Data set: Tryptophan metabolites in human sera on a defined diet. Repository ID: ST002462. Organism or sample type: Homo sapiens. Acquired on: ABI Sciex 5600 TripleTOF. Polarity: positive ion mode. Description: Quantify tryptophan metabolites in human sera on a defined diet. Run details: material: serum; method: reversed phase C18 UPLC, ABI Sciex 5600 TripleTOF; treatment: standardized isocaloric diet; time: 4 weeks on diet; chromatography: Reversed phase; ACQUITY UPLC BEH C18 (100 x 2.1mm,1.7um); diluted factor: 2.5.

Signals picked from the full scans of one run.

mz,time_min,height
99.956,19.51,4.8e1
158.169,19.51,3.9e1
111.089,19.51,2.3e1
169.100,19.51,1.5e1
53.943,19.55,5.6e1
56.015,19.55,3.5e1
262.884,19.59,2.2e2
103.965,19.59,1.2e2
141.079,19.59,8.7e1
230.912,19.59,6.3e1
165.078,19.59,5.4e1
111.975,19.59,4.4e1
115.950,19.67,1.1e2
109.078,19.70,4.5e1
154.981,19.70,3.9e1
84.087,19.70,1.4e1
293.884,19.74,3.9e2
145.051,19.74,3.3e2
220.137,19.74,3.1e2
235.195,19.74,1.5e2
155.017,19.74,7.3e1
234.885,19.74,6.0e1
225.981,19.86,1.1e2
